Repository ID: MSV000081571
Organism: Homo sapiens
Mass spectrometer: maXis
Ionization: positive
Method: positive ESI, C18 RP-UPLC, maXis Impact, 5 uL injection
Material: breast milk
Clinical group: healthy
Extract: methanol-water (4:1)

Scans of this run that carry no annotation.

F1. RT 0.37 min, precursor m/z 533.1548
362.0966   100
353.0927   45
272.0648   40
191.0396   35
281.0710   20
263.0612   20
200.0442   19
321.0511   14
182.0348   14
344.0867   13
279.0390   11
363.0982   6
261.0293   5
363.0580   5
332.0818   4
381.0707   4
323.0790   4
354.0935   3
282.0721   3
251.0626   3
254.0553   3
219.0185   3
127.0405   2
264.0665   2
189.0083   2
242.0510   2
209.0457   2
280.0397   2

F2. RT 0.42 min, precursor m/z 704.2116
365.1053   100
362.0965   30
163.0605   11
366.1093   7
353.0915   4
325.1129   4
145.0493   4
272.0635   3
363.0981   2
281.0714   2
263.0619   1
127.0395   1
343.1241   1
364.0966   1

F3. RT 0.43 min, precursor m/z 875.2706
362.0966   100
533.1569   10
363.0980   6
533.6564   6
353.0918   3
364.0908   3
344.0888   2
534.1577   1
281.0720   1
191.0373   1
204.0878   1
272.0617   1

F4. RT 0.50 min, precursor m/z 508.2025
120.0809   100
166.0866   78
365.1045   16
167.0899   6
121.0856   5
131.0493   5
149.0611   4
145.0504   4
163.0619   3
97.0305   2
107.0484   2
362.0982   1
122.0816   1
191.0408   1
366.1033   1

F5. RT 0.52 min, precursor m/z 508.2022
120.0810   100
166.0861   73
365.1062   23
121.0862   10
279.0372   6
167.0910   6
261.0284   5
321.0498   4
163.0587   4
131.0495   3
149.0677   3
145.0449   3
97.0268   2
186.0718   2
353.0934   2
417.3242   2
120.1138   2
203.0501   2
91.0455   2
200.0432   2
366.1126   2
256.0183   2
387.8710   2
210.9743   2
354.9538   2
259.0356   2
101.0625   2
87.0372   2

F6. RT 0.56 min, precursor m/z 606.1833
362.0996   100
272.0653   57
264.0660   54
273.0707   19
353.1000   18
365.1005   17
321.0432   14
191.0388   13
261.0291   12
262.0956   10
435.1222   10
152.0621   9
255.0582   8
161.0265   8
281.0635   8
319.1779   8
408.0421   8
354.0959   8
406.1372   7
291.0310   7
279.0477   7
435.1665   7
349.0305   7
358.1072   7
189.0168   6
418.0431   6
254.0351   6
182.0335   6

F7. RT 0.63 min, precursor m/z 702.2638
362.0980   100
163.0603   77
365.1050   55
353.0930   30
145.0487   22
325.1135   18
281.0687   13
272.0647   12
363.1006   11
321.0527   7
182.0355   7
204.0871   7
323.0958   5
344.0768   5
91.0386   5
545.0454   4
200.0396   4
343.1242   4
402.1015   4
240.0288   4
302.6883   4
366.1012   3
418.0089   3
354.0936   3
332.0883   3
273.0622   3
296.0323   3
447.0001   3

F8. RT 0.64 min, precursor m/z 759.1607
483.1024   100
435.0566   51
321.0470   48
417.0488   37
603.1505   34
279.0387   27
484.1092   22
365.1023   15
437.0498   15
261.0282   14
419.0527   10
436.0673   9
604.1412   8
574.0713   8
485.1057   8
441.0877   8
410.0064   7
332.0786   7
263.1444   7
716.0663   7
514.1131   7
421.0673   7
455.9779   7
368.1444   6
297.0568   6
438.4432   6
504.5762   6
543.1273   6

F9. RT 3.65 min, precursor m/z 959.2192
286.1757   100
287.1770   19
211.1453   15
183.1483   14
189.1236   8
385.2473   7
808.0287   4
184.1493   3
858.4048   3
858.6372   3
805.1228   3
863.1532   3
759.0081   2
787.3604   2
230.1055   2
805.8884   2
649.2866   2
764.6809   2
382.9534   2
634.5170   2
758.3649   2
830.6373   2
455.7599   2
674.6816   2
389.1225   2
428.7404   2

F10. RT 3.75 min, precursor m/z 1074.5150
286.1755   100
287.1790   23
183.1516   19
211.1533   16
774.9814   14
979.1194   11
189.1204   10
401.2434   9
813.0214   9
979.7657   9
776.8925   9
946.4210   8
946.1622   8
132.9935   8
894.8020   7
204.0838   7
946.1126   7
292.1088   7
940.5170   7
331.2631   7
850.3636   7
939.7834   7
845.8145   7
684.2758   7
818.2607   7
846.0343   7
379.2365   6
539.2127   6

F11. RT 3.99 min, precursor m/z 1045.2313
243.1087   100
372.1527   90
280.1667   56
862.4747   50
485.2389   49
784.9438   42
426.2333   42
197.1280   40
783.4080   34
572.3306   34
598.3174   33
448.2280   31
785.4492   30
226.0810   29
298.1740   26
644.8383   26
729.4045   26
711.4033   25
355.1237   24
701.3773   24
863.4827   24
132.0770   23
230.1119   23
252.1099   22
645.3323   22
408.2217   21
169.1331   21
666.3607   20

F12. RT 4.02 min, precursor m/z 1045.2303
243.1093   100
372.1532   62
862.4781   54
226.0830   52
280.1678   46
426.2395   43
784.9351   41
783.4062   41
485.2373   41
644.8340   40
598.3163   35
729.3956   34
282.1779   33
211.1473   32
298.1800   30
572.3288   29
831.4377   24
939.5229   24
252.1071   23
448.2321   23
230.1111   22
996.0165   22
183.1501   21
334.1894   21
415.2509   21
197.1261   21
169.1313   21
711.4046   20

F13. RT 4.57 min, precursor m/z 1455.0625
321.1814   100
291.1680   51
531.3167   38
293.1856   36
501.3066   29
1441.7992   27
354.1805   24
552.3142   22
1442.3391   19
183.1479   18
1441.0554   18
263.1778   17
1441.5328   17
1441.2870   16
357.1987   15
862.4686   15
1437.3042   14
303.1697   14
339.1982   14
454.2499   13
294.1866   13
1361.2507   12
226.1177   12
310.2082   11
388.2310   11
514.3101   11
682.8705   11
1144.6421   11

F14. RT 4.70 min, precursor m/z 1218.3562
1143.6558   100
426.2332   75
784.9413   56
280.1668   51
282.1802   41
185.1274   40
1144.6526   34
323.1717   34
205.1202   31
157.1364   30
1145.6649   29
226.1217   28
785.4434   25
169.1352   24
298.1748   23
252.1114   23
354.1772   22
862.4755   22
572.3279   21
448.2257   21
863.4767   20
889.5181   20
408.2209   20
298.2136   19
620.3674   18
395.2630   17
230.1142   17
572.8260   16

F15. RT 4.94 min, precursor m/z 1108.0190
345.1766   100
226.1193   61
436.2547   29
183.1494   17
780.4252   16
555.3164   13
408.2591   12
198.1221   12
346.1823   12
211.1455   11
230.1153   11
781.4285   9
327.1729   8
339.2070   8
388.1626   8
323.1729   8
556.3121   8
507.2202   7
328.1521   7
535.3246   7
598.3007   7
227.1223   6
342.1862   6
697.3747   6
437.2640   6
260.1082   5
257.1223   5
1016.0651   5

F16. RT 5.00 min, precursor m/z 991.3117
226.1187   100
183.1502   41
198.1230   26
323.1715   25
211.1443   25
354.1785   21
624.3708   20
453.2499   19
110.0698   17
197.1281   16
327.1656   15
507.2252   15
436.2575   14
226.1528   12
422.2430   12
227.1261   12
115.0865   11
511.2886   11
697.3784   11
572.3277   10
282.1818   9
640.8707   9
578.3004   9
184.1529   9
426.2382   9
339.2005   9
309.1547   9
181.0964   8

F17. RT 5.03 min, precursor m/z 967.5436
226.1182   100
183.1505   54
211.1438   47
354.1778   39
436.2486   33
624.3665   29
327.1671   25
323.1704   24
511.2840   24
136.0772   22
453.2448   22
115.0881   20
507.2223   20
198.1238   19
84.0452   19
339.1999   18
226.1534   17
197.1287   17
159.0932   15
552.3147   15
184.1513   14
169.1360   14
437.2573   14
227.1224   14
242.1477   13
697.3825   13
470.2523   13
598.3024   13

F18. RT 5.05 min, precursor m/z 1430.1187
226.1191   100
436.2553   89
183.1493   57
211.1456   47
624.3699   42
323.1714   34
511.2826   31
598.3047   30
226.1532   28
327.1664   27
339.2039   27
640.3779   26
470.2407   23
1190.1646   21
1190.4139   21
422.2396   20
1059.6160   20
388.1651   18
452.2881   18
437.2577   18
697.3618   17
625.3838   16
893.9802   15
440.2507   15
1165.6360   15
324.1686   15
408.2598   14
721.4219   14

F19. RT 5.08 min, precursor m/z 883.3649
226.1187   100
211.1418   41
183.1491   29
227.1206   22
323.1708   21
511.2898   18
436.2541   17
327.1642   17
354.1818   16
169.1351   16
341.1816   16
226.1560   15
453.2461   15
217.1325   14
129.1022   14
640.3740   13
507.2304   12
212.1448   12
257.1245   11
578.2927   11
198.1240   11
470.2439   10
342.1877   10
245.1264   10
598.3016   10
339.2037   10
565.3196   10
325.1808   10

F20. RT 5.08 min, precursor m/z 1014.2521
226.1181   100
183.1481   56
211.1450   54
323.1713   28
436.2581   23
198.1240   22
624.3716   22
511.2840   21
354.1779   21
507.2225   20
598.3040   19
115.0859   18
309.1536   16
453.2376   14
470.2435   14
415.2473   14
342.1873   14
110.0714   13
197.1264   13
341.1840   13
217.1332   13
226.1537   12
257.1263   12
568.8140   12
640.3834   12
169.1329   12
729.4014   11
533.3063   11

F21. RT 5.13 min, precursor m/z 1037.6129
226.1175   100
183.1473   50
211.1447   45
198.1246   43
340.1759   32
169.1339   28
115.0850   24
436.2549   21
245.1276   20
410.2388   19
327.1658   18
367.2306   17
169.0970   16
473.2358   16
507.2364   16
268.1653   16
181.0942   15
339.1996   15
578.2903   15
566.3256   14
624.3781   14
325.1864   13
511.2825   13
598.3110   13
261.1294   13
459.2347   13
437.2571   12
227.1209   12

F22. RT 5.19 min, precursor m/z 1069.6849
226.1185   100
183.1490   69
436.2537   44
323.1694   38
211.1454   33
110.0710   32
339.2019   31
624.3666   31
753.4362   30
1059.6213   26
946.5352   25
342.1845   25
511.2870   25
184.1528   23
470.2422   23
640.3702   22
227.1243   21
230.1134   20
598.2997   20
862.4924   20
354.1739   19
697.3696   19
452.2812   18
947.5325   18
625.3695   18
453.2399   17
1060.6151   17
484.7915   17

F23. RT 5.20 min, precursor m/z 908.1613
226.1189   100
183.1483   43
211.1430   43
198.1238   39
233.1288   25
203.1206   23
101.0721   20
245.1291   19
437.2251   17
507.2179   17
420.2309   17
453.2487   16
622.3847   16
155.1170   16
217.1368   15
110.0737   15
677.4036   15
550.3010   15
340.1565   15
86.0971   15
212.1476   14
511.2881   13
115.0852   13
136.0748   13
309.1649   13
167.1160   13
226.1595   13
354.1742   13

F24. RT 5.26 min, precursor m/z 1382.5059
1363.7257   100
410.2390   52
1364.7203   51
566.3306   44
226.1197   43
1284.6859   39
268.1655   34
244.1662   32
578.2979   32
1365.7253   32
169.0964   32
584.3126   30
736.3688   28
367.2344   28
211.1442   28
411.2428   28
480.3149   25
1167.6134   24
473.2399   23
776.4575   22
603.3216   22
846.4398   21
212.1475   21
1285.6853   21
453.2510   20
437.2245   19
282.1831   19
549.3007   19

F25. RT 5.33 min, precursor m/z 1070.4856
226.1173   100
183.1503   61
211.1443   56
323.1697   30
598.2938   28
354.1801   28
436.2658   26
197.1286   25
453.2453   22
470.2402   22
227.1211   17
624.3939   17
697.3824   17
862.4907   16
625.3641   16
218.1422   16
282.1846   15
198.1289   15
356.1898   14
570.3029   14
242.1476   14
367.2426   14
467.2347   14
624.3633   13
565.3143   13
946.5274   13
511.2855   13
487.2529   12

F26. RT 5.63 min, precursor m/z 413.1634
265.1338   100
247.1223   49
321.1583   27
131.0011   26
303.1515   24
266.1370   21
211.1059   20
229.1148   15
149.0125   13
112.9922   13
285.1337   11
287.1422   9
391.0926   9
342.0786   8
222.9327   8
100.9852   7
205.0123   7
319.1494   7
186.9647   7
136.9509   7
243.1436   7
248.1266   7
149.9942   7
256.9403   6
300.9189   6
235.0204   6
283.1447   6
410.3067   6

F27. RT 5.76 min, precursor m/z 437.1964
437.1929   100
303.1196   12
289.1379   8
306.1929   7
330.0015   6
361.0136   5
310.9910   5
188.9481   5
301.0389   5
325.9820   5
167.9944   5
315.0150   5
137.0105   5
399.2567   5
325.0454   5
167.0238   5
331.8200   5
365.2357   5
226.9617   4
258.9616   4
300.9401   4
409.0047   4
244.9918   4
247.0811   4
214.9576   4
312.8847   4
236.9830   4
274.9392   4

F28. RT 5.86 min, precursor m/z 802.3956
337.2731   100
220.0362   36
338.2769   19
556.3077   12
557.3058   9
221.0407   8
268.0573   7
250.0528   6
466.1400   6
133.1011   5
286.0663   5
525.2970   5
448.1236   5
539.2604   4
135.1168   4
586.3043   4
802.3906   4
152.0668   4
437.1929   4
183.1506   4
766.3459   4
484.1866   4
166.1323   4
786.9813   4
95.0829   3
287.1616   3
609.8979   3
269.0684   3

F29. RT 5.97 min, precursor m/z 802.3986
337.2730   100
556.3016   93
338.2765   34
152.0703   28
557.3107   22
586.3182   19
538.2913   18
220.0388   17
188.0914   14
539.2944   13
766.3770   9
140.0721   8
122.0618   8
802.3958   8
294.0724   7
604.3271   7
123.0612   6
339.2800   6
587.3203   6
785.3845   5
605.3246   5
558.3112   5
153.0754   4
170.0841   4
767.4001   4
350.1477   4
92.0563   4
106.0642   3

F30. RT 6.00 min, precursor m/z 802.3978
337.2754   100
556.3007   93
538.2898   27
152.0722   26
338.2744   21
557.3074   17
220.0380   15
188.0928   15
586.3089   13
140.0696   12
294.0684   9
539.2969   8
170.0800   7
122.0605   7
766.3751   6
802.3877   5
134.0573   5
587.3091   5
558.3096   5
350.1548   4
622.3286   4
550.2913   4
314.1161   3
101.0733   3
605.3350   3
226.1111   3
665.5160   3
92.0467   3

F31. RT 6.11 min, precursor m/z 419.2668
265.1318   100
247.1219   68
229.1123   23
283.1445   10
211.0997   10
248.1233   8
266.1331   7
401.2576   3
419.2691   3
355.2095   2
249.1198   2
230.1169   2
284.1543   2
383.2412   1
247.2146   1
267.1497   1
247.3128   1
201.9445   1

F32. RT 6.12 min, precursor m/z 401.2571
265.1337   100
247.1209   48
229.1101   19
211.1020   12
283.1467   8
266.1369   8
248.1279   6
325.1695   3
229.0790   3
385.2919   3
271.1115   2
247.1731   2
307.1695   2
249.1516   2
258.0710   2
181.0037   2
203.0826   2
288.1429   2
217.1181   2
149.0133   2
161.0116   2
195.1225   2
325.2321   2
345.1926   2
227.0572   2
231.1459   2
315.9430   2
179.9821   1

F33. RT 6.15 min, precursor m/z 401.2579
265.1314   100
247.1206   62
283.1392   25
229.1168   14
154.9301   12
211.1054   11
248.1295   9
309.1654   8
163.0691   7
212.1012   7
200.9858   6
297.0027   6
305.0501   6
215.0905   6
249.1529   6
327.1876   6
174.8943   6
203.9814   6
321.2059   6
209.0676   6
149.0359   5
197.1386   5
250.9505   5
188.9127   5
183.0005   5
385.2837   5
327.1549   5
179.0566   5

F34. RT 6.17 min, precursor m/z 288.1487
265.1334   100
247.1230   53
229.1084   21
248.1257   17
266.1385   15
283.1423   14
211.1026   12
229.9601   11
167.0278   9
199.0673   9
213.0705   8
179.0571   7
149.1008   7
249.1579   6
133.0660   6
230.1109   6
248.9528   6
267.1342   6
208.0549   6
253.9281   6
150.9692   6
159.9972   5
203.0573   5

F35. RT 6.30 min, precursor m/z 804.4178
339.2871   100
558.3172   100
540.3048   29
559.3215   28
340.2895   25
588.3282   19
152.0724   16
541.3259   12
220.0369   10
606.3377   10
589.3469   9
560.3417   8
626.7971   8
313.2080   7
570.3290   7
188.0983   7
786.4011   7
453.1184   7
134.0652   6
612.3851   6
136.9776   6
149.1310   6
606.3843   6
182.9247   6
418.0241   6
723.0264   6
120.0812   6
613.1680   6

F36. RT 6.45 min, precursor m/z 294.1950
275.1513   100
131.0012   39
149.0123   35
167.0231   31
257.1430   29
276.1552   17
223.0505   14
239.1351   12
257.2114   10
95.0813   7
112.9912   6
153.0062   5
258.1385   5
279.1465   4
116.9862   4
243.1233   4
95.0494   4
79.0565   4
275.1923   4
131.0242   4
277.1538   3
131.0771   3
157.0213   3
146.9908   3
145.0793   3
161.1339   3
165.0081   3
189.0764   3

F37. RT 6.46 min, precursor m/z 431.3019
223.0487   100
275.1538   80
331.1781   77
349.1892   64
293.1647   40
149.0116   37
167.0246   34
203.1107   29
131.0016   28
294.1949   26
257.1420   25
112.0267   16
239.1333   14
257.2114   12
313.1723   12
350.1907   12
332.1819   11
224.0546   10
276.1550   9
185.0302   7
95.0852   6
183.1735   6
112.9906   6
294.6952   5
294.1647   5
205.0368   4
169.0279   4
349.2606   4

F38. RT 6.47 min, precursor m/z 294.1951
275.1527   100
149.0128   69
167.0213   46
257.1428   40
131.0024   34
239.1305   29
276.1526   24
185.0320   22
153.0061   12
223.0497   11
132.9983   10
109.1040   9
258.1391   9
121.0295   8
99.0780   8
143.0800   8
116.9846   7
137.0955   7
186.0381   7
273.1511   7
243.1529   7
167.1172   6
220.0776   6
150.0156   6
214.9248   6
249.1563   5
129.0270   5

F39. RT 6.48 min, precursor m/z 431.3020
275.1531   100
167.0221   72
223.0508   68
349.1911   60
293.1642   44
149.0109   38
331.1797   37
203.1113   27
257.1411   21
294.1923   20
239.1360   16
131.0041   15
112.0261   11
186.9535   10
333.1852   9
332.1860   9
297.1603   8
276.1531   8
313.1723   8
224.0496   8
133.0085   8
99.0237   7
184.1046   7
331.0644   7
367.1924   6
311.1730   6
163.0562   6
251.0542   6

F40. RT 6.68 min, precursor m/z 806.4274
560.3358   100
341.3045   97
561.3345   34
542.3234   21
152.0695   20
342.3084   14
591.3528   13
608.3531   12
562.3431   11
220.0393   11
188.0902   10
343.3085   10
770.3986   10
771.4050   10
806.4260   8
140.0721   8
447.9693   7
122.0615   7
368.1573   6
151.0063   6
483.3292   6
590.3416   6
356.0479   6
124.0748   6
136.0717   6
329.6956   6
457.2455   5
572.3469   5

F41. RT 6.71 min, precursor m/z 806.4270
341.3035   100
560.3373   72
561.3466   24
152.0688   18
542.3238   14
342.3106   10
294.0714   9
140.0708   7
806.4191   7
220.0430   7
134.0602   7
590.3729   7
188.0936   6
572.3442   5
591.3596   5
543.3212   5
187.0526   4
608.3556   4
386.1584   4
789.4763   4
699.1109   4
170.0811   4
269.2682   4
327.1782   4
504.8270   4
536.1578   4
80.0481   4
770.4042   4

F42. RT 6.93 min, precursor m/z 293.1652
275.1537   100
293.1617   40
257.1424   33
239.1304   24
276.1573   8
240.1357   6
258.1472   6
188.1164   4
277.1596   4
113.0064   3
162.0621   3
107.0493   3
131.0318   2
160.9419   2
254.1333   2
177.0405   2
110.9749   2
130.9995   2
241.1149   2
164.9247   2
287.0732   2
197.0096   2
259.1180   2
82.9781   2
125.1017   2
197.0921   2
175.0745   2
147.0384   2

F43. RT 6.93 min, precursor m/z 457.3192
275.1534   100
293.1648   44
257.1427   22
276.1563   14
239.1333   13
277.1855   7
311.1735   6
294.1673   5
258.1444   3
277.1530   2
278.1883   1
259.1719   1
240.1402   1
312.1887   1
441.3304   1
298.1684   1

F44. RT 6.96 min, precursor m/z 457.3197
275.1533   100
293.1637   43
257.1437   21
239.1333   14
276.1566   12
277.1846   8
294.1659   5
311.1766   3
277.1562   3
258.1486   2
240.1374   2
353.2004   1

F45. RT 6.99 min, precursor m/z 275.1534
275.1541   100
257.1413   27
239.1357   15
258.1436   5
240.1406   4
191.0578   2
265.8634   2
131.0103   2
115.0108   2
224.1559   2
111.0492   2
129.0913   2
259.1385   2
123.0149   2
145.0989   2
163.1081   2
174.9051   2
223.1531   2
217.0748   1
129.0207   1
257.1123   1
169.0460   1
167.0445   1
237.1184   1
235.1351   1
214.0663   1

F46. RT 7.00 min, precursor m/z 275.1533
275.1526   100
257.1417   30
239.1354   13
258.1445   4
240.1396   4
81.0688   2
82.0721   2
110.9768   2
163.1105   2
133.0158   2
149.0226   2
138.0365   2
241.1426   2
187.0621   2
232.1475   2
220.0326   1
151.9999   1
163.0230   1
183.1830   1
208.8681   1
235.1389   1
131.0007   1
148.9905   1
255.0883   1
203.9729   1

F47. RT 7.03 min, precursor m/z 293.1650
275.1519   100
293.1663   54
257.1402   40
239.1311   21
276.1552   18
258.1455   9
135.1166   5
124.0279   4
155.0869   4
274.1652   4
133.1027   4
179.1438   4
272.1379   3
166.0461   3
116.0602   3
113.0055   3
277.1585   3
140.9985   3
250.1359   3
284.8836   3
225.1196   3
220.1093   3
150.9758   3

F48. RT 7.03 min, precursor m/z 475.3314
275.1534   100
293.1624   42
257.1426   33
276.1593   19
239.1323   15
294.1667   7
258.1409   6
457.3227   4
279.1473   3
342.2074   3
197.9884   3
439.3108   3
275.3068   3
257.2264   3
119.0831   3
295.1662   3
240.1350   3
473.3433   2
259.1374   2
354.1208   2
260.0032   2
407.0324   2
251.0432   2
257.0555   2
341.1968   2
312.1808   2
311.1831   2
172.0074   2

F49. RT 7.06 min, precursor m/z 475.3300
275.1543   100
293.1651   40
257.1487   30
239.1314   9
276.1552   9
311.1700   7
341.2132   5
285.0210   5
353.2129   5
258.1436   5
131.0083   4
245.0532   4
297.0423   3
352.0506   3
109.0474   3
254.8925   3
295.1736   3
423.1311   3
430.0441   3
293.1007   3
451.2468   3
216.0942   3
287.0939   3
128.9621   3
292.8802   3
415.1972   3
285.7195   3

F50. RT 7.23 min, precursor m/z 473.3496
303.1843   100
359.2106   73
223.0497   62
377.2234   58
322.2259   51
217.1292   40
149.0131   27
167.0227   26
112.0279   20
321.1925   17
131.0008   16
360.2146   15
285.1730   15
304.1878   14
267.1598   13
322.7265   12
473.3461   9
378.2272   7
225.0611   6
286.1823   6
95.0880   6
285.2481   6
323.2265   6
224.0583   6
341.2062   5
269.1668   5
81.0759   4
121.0307   4

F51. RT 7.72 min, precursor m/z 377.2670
377.2698   100
317.1785   38
335.1836   25
336.1862   12
338.2188   11
318.1953   8
187.0059   7
128.9837   7
245.1056   7
132.9600   7
221.0066   6
303.1807   6
201.0967   6
110.1040   6
177.1634   6
353.2077   6
124.1154   6
191.0320   6
219.0095   6
105.0758   6
140.1146   5
337.1944   5
215.0225   5
254.1118   5
375.2115   5
165.0068   5
